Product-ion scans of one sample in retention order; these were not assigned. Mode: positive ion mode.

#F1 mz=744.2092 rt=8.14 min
101.945: 41
134.020: 37
184.901: 40
227.142: 50
232.133: 40
233.083: 50
251.091: 74
252.094: 39
254.142: 47
269.096: 100
282.143: 37
296.165: 41
318.172: 74
378.193: 38
379.213: 48
379.313: 37
391.286: 50
400.215: 40
403.216: 58
432.995: 40
491.345: 71
512.305: 65
514.309: 50
518.325: 43
564.420: 39
572.327: 65
573.373: 47
649.933: 40
663.493: 53
677.015: 38
684.441: 47
685.480: 83
686.494: 53
687.469: 44
688.489: 53
742.511: 41

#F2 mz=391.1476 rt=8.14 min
98.963: 18
122.028: 22
145.095: 22
149.024: 100
149.063: 28
149.177: 10
150.029: 73
156.091: 21
166.075: 29
168.032: 21
185.888: 20
195.033: 18
209.077: 24
215.018: 24
229.011: 17
279.157: 77
280.152: 19
344.330: 14
375.122: 18
384.860: 22
386.408: 5
389.226: 14
389.259: 19

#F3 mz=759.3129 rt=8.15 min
99.119: 2
112.945: 3
139.107: 2
174.844: 2
192.871: 2
226.958: 2
238.053: 2
261.113: 2
264.938: 2
279.155: 5
280.163: 2
297.166: 2
301.197: 2
317.132: 2
317.320: 3
323.217: 2
361.211: 2
364.091: 2
365.098: 2
370.714: 3
387.213: 2
391.281: 100
391.400: 2
392.282: 25
393.289: 12
394.288: 2
429.259: 2
485.340: 2
511.261: 2
512.369: 2
531.290: 2
545.367: 2
572.404: 3
693.477: 2
697.472: 2
757.525: 11

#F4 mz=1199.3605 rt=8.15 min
133.068: 17
162.095: 19
177.017: 18
219.172: 100
220.174: 24
226.952: 19
237.111: 22
296.994: 17
301.173: 29
301.197: 17
311.922: 17
331.077: 16
447.922: 25
515.875: 27
563.238: 32
564.205: 15
564.262: 16
574.385: 21
614.431: 17
619.288: 16
651.877: 17
703.410: 23
730.296: 17
731.414: 17
771.218: 17
786.365: 22
899.558: 28
899.612: 19
900.610: 17
921.570: 74
922.598: 35
948.081: 16
970.333: 16
1102.031: 23
1164.767: 16
1199.349: 16

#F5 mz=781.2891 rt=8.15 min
127.141: 16
144.058: 15
151.121: 11
155.075: 17
163.113: 14
167.061: 15
171.004: 16
179.072: 15
189.016: 13
200.116: 12
206.135: 12
213.777: 14
226.958: 13
239.147: 18
248.128: 14
249.072: 23
267.061: 11
279.157: 12
296.206: 12
309.124: 11
352.836: 13
365.049: 18
371.185: 13
378.386: 16
391.279: 80
392.279: 38
408.313: 12
413.264: 100
427.738: 15
448.862: 12
619.291: 11
621.308: 12
673.461: 12
693.464: 12
715.425: 13
779.613: 13

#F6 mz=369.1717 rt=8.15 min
99.044: 100
101.060: 42
127.038: 85
170.048: 21
184.898: 40
185.104: 42
185.893: 21
188.108: 28
248.994: 35
268.154: 18
273.984: 9
283.125: 27
283.252: 36
296.278: 14
320.131: 10
324.314: 35
351.156: 28
366.895: 7

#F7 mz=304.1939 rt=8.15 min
130.835: 38
197.101: 25
203.796: 27
212.237: 100
213.242: 21

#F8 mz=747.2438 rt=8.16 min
139.039: 25
142.035: 19
159.079: 27
169.107: 21
177.089: 37
189.169: 21
205.080: 38
223.086: 26
233.076: 32
251.091: 82
254.156: 24
269.100: 100
277.149: 36
294.933: 22
300.158: 28
379.219: 45
380.222: 27
447.291: 22
491.348: 41
515.340: 22
565.392: 21
625.459: 22
627.460: 27
663.488: 20
664.473: 21
685.468: 23
686.470: 57
687.480: 26
688.494: 36
693.352: 30
709.378: 49
710.378: 43
711.358: 30
744.454: 41
744.542: 25
745.491: 78

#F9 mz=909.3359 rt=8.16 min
148.083: 51
213.012: 65
217.104: 54
226.949: 43
231.024: 48
252.875: 43
254.123: 42
294.930: 45
322.164: 57
346.168: 54
356.227: 43
363.177: 66
366.213: 58
387.034: 58
388.268: 58
415.206: 45
418.918: 45
523.368: 71
523.475: 43
524.354: 47
537.384: 100
538.393: 78
572.390: 90
580.551: 48
587.708: 60
607.127: 47
641.250: 47
703.593: 47
738.515: 47
797.111: 47
834.916: 58
839.598: 43
841.520: 51
844.814: 49
852.641: 51
907.620: 54

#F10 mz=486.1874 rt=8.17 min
117.127: 6
146.891: 7
148.112: 8
159.081: 8
202.117: 7
202.137: 9
210.019: 7
262.105: 29
265.080: 7
280.989: 8
281.069: 6
297.269: 8
317.026: 7
333.064: 7
343.268: 6
351.242: 7
374.005: 11
374.055: 7
374.227: 100
375.122: 8
375.229: 31
375.381: 6
376.229: 8
409.654: 9
413.299: 6
419.305: 6
441.317: 6
445.411: 7
459.735: 8
483.973: 8
484.302: 6

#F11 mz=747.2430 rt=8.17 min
101.060: 32
119.091: 35
180.019: 37
205.086: 98
215.074: 51
223.095: 81
233.081: 53
234.084: 39
251.090: 100
269.097: 82
295.163: 47
301.218: 32
379.221: 63
403.204: 46
413.259: 45
463.222: 61
491.345: 53
513.320: 32
515.337: 37
572.418: 44
575.351: 47
576.357: 35
663.490: 59
684.514: 45
685.474: 67
686.477: 46
687.433: 46
687.486: 42
688.473: 37
693.322: 39
709.380: 84
710.376: 54
744.460: 52
744.535: 72
745.499: 78
745.726: 40

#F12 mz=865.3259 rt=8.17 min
129.991: 77
172.118: 57
216.917: 52
219.106: 49
226.955: 98
234.772: 45
263.094: 81
270.886: 46
294.137: 43
294.906: 45
309.103: 67
309.215: 51
311.115: 95
317.324: 48
325.107: 47
325.179: 47
362.161: 43
362.919: 47
401.142: 59
411.303: 46
471.087: 59
471.134: 49
472.118: 58
474.107: 45
486.347: 100
552.402: 57
593.464: 60
616.308: 43
616.540: 61
681.922: 47
698.481: 52
721.582: 46
731.506: 43
804.521: 51
843.270: 78
862.737: 49

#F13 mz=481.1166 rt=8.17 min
96.033: 22
96.077: 30
107.072: 36
109.058: 27
121.103: 39
125.061: 43
126.948: 35
134.099: 15
148.110: 63
149.113: 40
150.094: 38
151.094: 32
152.177: 27
166.116: 24
167.110: 70
176.101: 42
194.121: 28
205.108: 32
209.109: 31
222.117: 100
223.125: 26
240.133: 30
276.179: 39
302.213: 49
328.806: 18
339.191: 32
362.176: 19
374.221: 14
376.886: 21
391.318: 20
395.272: 28
425.264: 26
438.370: 23
461.229: 39
478.237: 40
479.278: 18

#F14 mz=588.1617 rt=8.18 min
107.070: 90
122.098: 60
127.085: 74
130.154: 86
191.117: 100
208.066: 57
283.839: 59
302.934: 40
309.334: 62
310.350: 76
311.160: 47
313.372: 45
342.814: 53
364.042: 53
385.184: 64
388.206: 69
388.837: 57
406.213: 62
418.283: 78
434.288: 50
453.110: 71
467.086: 78
486.371: 91
523.379: 97
529.411: 48
533.817: 57
549.207: 41
553.375: 67
554.878: 91
572.537: 62
584.861: 57
585.323: 53
585.390: 91
586.257: 50
586.344: 67
586.411: 78

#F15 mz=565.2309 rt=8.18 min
119.084: 26
147.123: 20
158.965: 45
159.117: 27
173.088: 28
175.113: 23
185.887: 17
202.122: 29
217.125: 18
220.141: 18
226.957: 42
248.128: 32
249.129: 17
268.122: 23
281.133: 21
282.279: 18
302.045: 68
304.027: 18
310.313: 18
327.321: 23
332.189: 23
343.172: 19
357.152: 21
371.231: 21
414.178: 34
416.153: 18
466.072: 17
491.304: 18
511.239: 19
532.358: 51
532.833: 20
554.391: 17
562.384: 23
562.411: 25
562.902: 20
563.373: 100

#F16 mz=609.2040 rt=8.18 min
147.120: 64
148.949: 47
157.010: 48
184.893: 79
229.029: 54
255.219: 44
259.103: 68
262.133: 72
267.002: 55
269.127: 42
269.238: 42
282.051: 40
283.262: 84
289.188: 49
311.280: 41
335.058: 42
346.113: 56
355.060: 55
372.160: 44
377.226: 59
382.357: 48
388.068: 100
438.245: 41
503.394: 41
526.362: 59
547.366: 45
549.407: 40
586.927: 45
606.359: 40
606.500: 40
606.882: 58
607.363: 60
607.413: 85

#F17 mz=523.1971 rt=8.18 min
177.123: 29
184.883: 27
198.994: 24
236.162: 22
238.139: 31
254.876: 33
255.175: 20
265.181: 24
279.160: 26
283.976: 45
293.169: 25
296.333: 29
298.330: 24
311.301: 30
330.262: 44
331.863: 27
333.755: 28
367.109: 20
367.208: 23
369.202: 34
369.852: 38
370.212: 37
393.170: 29
437.237: 25
447.914: 20
462.709: 22
481.275: 100
482.280: 56
483.295: 31
506.337: 21
515.952: 18
521.264: 41
521.310: 53
521.358: 53
521.478: 17

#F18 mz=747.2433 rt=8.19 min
103.916: 34
107.090: 38
129.986: 34
160.080: 36
177.093: 54
187.079: 57
188.146: 34
189.096: 35
205.084: 49
215.070: 49
233.078: 53
234.084: 56
251.091: 92
252.091: 58
262.150: 41
269.102: 70
270.102: 41
272.162: 35
300.163: 34
318.170: 60
347.744: 36
362.282: 35
413.262: 39
515.316: 40
575.349: 67
577.355: 41
635.373: 45
684.505: 53
685.471: 55
687.481: 40
689.433: 34
709.377: 74
710.390: 70
744.527: 100
745.496: 38
745.535: 84

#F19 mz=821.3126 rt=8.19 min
129.081: 47
135.073: 44
181.094: 43
204.140: 47
226.956: 92
243.125: 50
251.756: 36
298.874: 51
327.030: 39
364.886: 43
374.217: 46
385.173: 39
411.291: 47
413.292: 43
445.269: 44
459.782: 41
464.124: 43
477.302: 47
482.230: 46
485.915: 40
486.348: 100
501.285: 37
515.356: 62
525.166: 50
595.401: 39
600.301: 43
621.453: 42
627.152: 37
647.444: 51
649.441: 42
680.624: 40
745.548: 46
751.548: 41
796.797: 47
819.508: 42
819.582: 40

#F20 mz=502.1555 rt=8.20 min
104.996: 69
139.076: 62
184.895: 75
194.138: 7
207.088: 44
212.125: 32
232.182: 62
238.019: 45
245.050: 62
252.888: 41
268.217: 46
281.350: 31
305.997: 76
327.264: 52
331.207: 39
348.127: 11
362.157: 7
376.195: 23
377.188: 61
390.279: 66
391.275: 27
413.324: 56
433.256: 45
437.246: 54
459.308: 41
468.503: 38
499.343: 100
499.482: 17
500.194: 44
500.352: 99

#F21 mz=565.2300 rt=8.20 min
135.120: 17
145.085: 15
150.090: 17
155.155: 18
173.083: 15
174.134: 20
184.887: 19
197.082: 17
226.950: 32
247.934: 16
253.886: 19
257.025: 15
274.007: 17
275.038: 23
282.278: 20
283.288: 15
286.033: 20
302.041: 15
304.039: 30
328.338: 17
345.999: 17
369.202: 15
371.163: 14
393.431: 18
411.295: 15
416.153: 15
465.441: 16
471.122: 15
494.534: 15
504.807: 16
529.939: 14
532.374: 19
562.335: 21
562.377: 22
562.850: 17
563.378: 100

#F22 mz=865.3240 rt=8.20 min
105.110: 66
117.997: 76
172.121: 76
180.104: 63
183.130: 70
197.126: 79
201.094: 66
204.837: 61
216.937: 70
218.918: 61
229.083: 69
243.933: 73
248.134: 61
250.888: 64
252.872: 60
253.876: 70
263.082: 64
285.138: 58
287.097: 66
317.062: 67
318.861: 69
320.861: 61
329.244: 60
367.136: 76
399.225: 100
423.190: 61
486.363: 70
486.398: 63
497.282: 60
615.898: 61
626.578: 66
633.382: 61
782.542: 93
787.555: 63
805.523: 84
862.536: 66

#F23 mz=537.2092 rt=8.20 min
140.069: 61
142.076: 59
147.041: 94
184.882: 80
226.953: 50
242.074: 41
251.018: 91
265.223: 67
269.855: 36
284.329: 50
290.792: 48
306.129: 56
307.789: 73
308.806: 47
346.188: 59
347.162: 76
354.423: 45
371.163: 41
372.160: 59
377.214: 59
459.052: 44
491.247: 55
496.258: 56
504.409: 55
534.268: 74
534.351: 55
535.343: 42
535.373: 100
535.411: 65
535.580: 39

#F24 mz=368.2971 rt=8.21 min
123.121: 92
127.038: 96
130.026: 26
135.073: 72
143.083: 94
181.866: 21
184.887: 100
198.958: 74
218.094: 79
232.977: 79
245.187: 72
247.157: 83
282.162: 68
285.202: 34
299.008: 81
324.329: 79
352.384: 74

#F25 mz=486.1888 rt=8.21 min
129.985: 8
154.131: 7
195.997: 7
203.109: 8
228.244: 6
231.209: 8
237.940: 6
244.103: 9
245.075: 6
245.100: 8
262.106: 29
262.182: 9
263.106: 16
288.205: 7
297.088: 9
359.127: 7
374.230: 100
375.240: 21
376.237: 9
414.361: 6
416.991: 8
421.318: 6
431.795: 6
449.230: 8
449.749: 12
459.688: 6
476.720: 6
481.783: 6
481.936: 6
482.950: 6
483.300: 6
483.388: 6
483.799: 10
484.390: 7

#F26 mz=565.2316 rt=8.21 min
118.972: 11
139.051: 10
158.961: 22
164.017: 12
171.969: 11
198.187: 11
199.200: 10
200.858: 8
209.118: 11
216.127: 10
226.956: 11
259.210: 8
275.869: 13
281.300: 14
282.266: 8
295.047: 10
296.889: 12
304.051: 9
311.316: 12
327.358: 15
351.228: 9
358.154: 11
369.142: 10
396.196: 9
451.257: 12
452.306: 12
461.329: 9
475.817: 13
481.268: 11
495.376: 11
519.504: 8
562.362: 18
562.400: 9
562.548: 10
563.372: 100
563.502: 14

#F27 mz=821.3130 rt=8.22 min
135.002: 74
158.971: 87
184.887: 74
194.081: 71
197.977: 89
216.147: 71
217.105: 71
226.954: 69
251.084: 77
266.145: 64
270.890: 82
330.857: 62
336.287: 84
346.810: 67
357.164: 92
362.927: 64
363.124: 62
388.258: 75
395.820: 74
408.294: 71
418.235: 72
431.179: 67
447.700: 75
482.233: 67
532.692: 62
541.331: 66
577.502: 66
632.532: 71
662.532: 79
686.417: 72
751.495: 71
769.056: 64
787.511: 100
810.418: 84
817.630: 62
818.564: 62

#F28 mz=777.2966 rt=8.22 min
129.987: 30
135.000: 51
149.869: 33
156.988: 32
158.966: 39
185.207: 34
214.077: 37
221.077: 94
226.950: 42
232.103: 33
249.076: 30
265.064: 38
265.970: 64
277.107: 33
283.079: 32
284.809: 35
335.218: 57
345.159: 43
358.151: 31
409.248: 31
445.156: 40
458.286: 31
512.528: 31
589.366: 39
602.391: 31
605.414: 31
608.331: 32
661.426: 32
663.393: 32
676.778: 31
686.500: 31
719.481: 50
744.919: 36
746.451: 39
773.588: 32
775.526: 100

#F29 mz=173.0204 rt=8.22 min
118.049: 42
145.075: 78
156.071: 39
157.090: 100
158.092: 48
159.090: 84
160.099: 46

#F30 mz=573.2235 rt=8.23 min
113.108: 44
115.111: 43
124.057: 60
129.052: 53
129.985: 66
132.092: 71
158.941: 52
164.969: 45
172.121: 43
173.080: 44
192.093: 48
193.118: 58
198.877: 47
219.126: 63
227.208: 58
230.085: 56
241.072: 56
242.896: 43
243.945: 44
248.095: 51
248.125: 51
274.146: 57
296.032: 53
306.210: 57
332.212: 48
347.196: 46
359.226: 49
360.210: 53
373.155: 58
460.252: 55
461.305: 56
462.283: 55
520.657: 57
571.358: 81
571.392: 100
571.449: 52

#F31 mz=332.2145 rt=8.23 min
162.908: 31
173.028: 36
176.065: 43
240.268: 100
268.198: 40
287.169: 40
301.156: 25
316.212: 12
317.211: 24

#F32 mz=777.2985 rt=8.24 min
135.004: 28
151.072: 31
162.043: 30
194.051: 32
205.080: 29
221.088: 30
267.084: 47
267.165: 33
277.103: 29
293.098: 28
295.125: 30
299.935: 39
306.182: 30
347.137: 32
371.151: 35
374.172: 36
387.313: 32
417.312: 28
447.919: 30
477.542: 41
493.270: 45
521.366: 29
528.813: 33
584.381: 31
603.383: 30
605.401: 32
606.899: 31
630.127: 31
645.376: 34
652.748: 29
663.408: 43
707.189: 43
750.999: 30
773.472: 32
775.524: 100
775.634: 42

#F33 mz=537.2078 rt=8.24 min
117.093: 78
120.086: 56
129.983: 56
130.985: 51
150.015: 67
158.962: 80
161.046: 69
184.901: 96
199.090: 51
199.124: 69
200.954: 64
226.959: 47
242.016: 47
265.970: 53
272.813: 75
276.792: 53
281.297: 67
298.207: 62
332.096: 73
361.322: 62
369.142: 73
371.169: 96
376.311: 100
385.185: 85
387.278: 62
389.235: 51
405.252: 62
406.290: 58
425.208: 49
495.284: 51
532.724: 42
534.375: 58
535.272: 56
535.309: 55
535.350: 85
535.429: 84

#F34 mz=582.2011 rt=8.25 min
107.965: 41
115.109: 45
167.064: 43
184.888: 100
188.111: 55
215.083: 50
226.950: 65
243.941: 39
247.884: 57
253.877: 39
266.145: 56
282.279: 45
298.345: 43
311.073: 49
320.752: 39
336.904: 43
344.132: 42
448.269: 47
466.244: 59
485.346: 45
499.216: 65
504.378: 39
516.343: 48
520.880: 72
522.557: 41
539.378: 41
546.357: 55
547.209: 39
548.224: 64
578.382: 56
579.368: 57
580.372: 84

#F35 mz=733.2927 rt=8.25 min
122.980: 36
135.004: 32
141.188: 32
158.964: 34
163.110: 100
184.893: 34
201.084: 35
214.162: 42
226.948: 39
242.933: 32
250.149: 33
251.154: 42
293.176: 36
318.965: 37
322.168: 33
335.922: 31
349.142: 37
370.190: 34
371.163: 36
381.293: 37
417.214: 41
443.424: 31
453.331: 37
508.239: 38
533.074: 33
537.416: 33
573.315: 41
598.344: 35
598.402: 42
605.360: 38
618.421: 42
657.583: 42
665.399: 34
665.938: 35
730.513: 53
730.623: 35

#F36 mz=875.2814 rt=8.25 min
156.895: 24
203.070: 29
223.081: 24
226.949: 28
246.179: 27
252.866: 23
259.099: 39
277.112: 36
288.151: 28
304.221: 23
305.101: 62
323.110: 32
325.124: 23
334.164: 28
353.054: 26
360.131: 23
371.156: 25
394.285: 24
397.187: 26
456.847: 31
471.101: 86
486.355: 23
515.317: 28
532.287: 31
537.399: 36
538.436: 24
704.436: 24
759.480: 24
812.622: 25
813.606: 38
816.561: 27
849.613: 25
872.625: 100
873.106: 28
873.628: 63
873.765: 33

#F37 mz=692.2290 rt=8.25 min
109.102: 18
165.051: 19
184.896: 18
211.061: 20
212.067: 22
223.108: 19
228.089: 35
252.057: 19
256.160: 36
267.120: 17
277.170: 22
278.126: 20
284.151: 26
291.825: 17
293.176: 17
360.286: 18
368.288: 24
371.175: 17
390.258: 29
450.284: 25
452.539: 18
479.289: 18
511.299: 23
514.219: 18
520.321: 31
592.332: 21
610.466: 23
632.446: 52
633.460: 26
637.307: 23
653.310: 100
654.315: 24
655.321: 23
675.453: 20
689.511: 69
690.531: 53

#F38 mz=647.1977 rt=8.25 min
109.106: 30
122.015: 28
123.015: 28
138.015: 34
158.964: 55
161.091: 28
171.005: 37
179.108: 29
181.947: 27
189.123: 34
235.131: 100
240.966: 60
243.942: 29
252.871: 27
257.096: 31
263.125: 55
263.163: 38
273.896: 38
298.166: 31
313.345: 30
357.123: 30
374.310: 30
391.319: 27
419.934: 30
446.266: 30
521.793: 28
522.057: 36
535.289: 30
577.387: 31
586.413: 30
587.398: 51
588.412: 32
621.112: 30
623.803: 28
643.431: 36
644.421: 37

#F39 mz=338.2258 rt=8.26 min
95.090: 38
97.065: 75
97.117: 40
98.987: 31
100.075: 30
100.110: 30
105.071: 58
107.087: 63
108.087: 31
109.104: 88
110.102: 40
111.082: 68
111.115: 41
112.122: 34
114.091: 79
121.101: 100
125.097: 53
135.116: 58
136.119: 46
139.113: 32
139.145: 40
149.130: 93
150.133: 35
151.148: 54
153.125: 40
163.150: 46
167.146: 40
181.160: 30
184.208: 35
194.192: 30
212.200: 34
240.235: 32
264.268: 33
296.334: 71
297.153: 32
321.326: 62

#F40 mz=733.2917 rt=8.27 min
135.009: 60
158.960: 93
161.961: 57
180.904: 44
217.163: 48
219.062: 40
226.950: 50
228.963: 52
252.879: 40
259.917: 61
278.968: 42
282.105: 45
327.884: 44
329.256: 40
346.329: 50
361.960: 40
371.159: 39
392.280: 56
393.289: 38
403.283: 48
447.410: 40
490.357: 44
498.269: 43
515.339: 39
534.830: 39
535.258: 58
560.327: 48
621.394: 40
665.558: 40
672.451: 40
673.468: 38
729.461: 39
729.587: 40
731.492: 100
731.526: 64
731.567: 43

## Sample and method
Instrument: maXis
Method: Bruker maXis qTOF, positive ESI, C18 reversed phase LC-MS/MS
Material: natural product library compound MLS001049018
Run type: standard
Project: NIH Natural Products Library
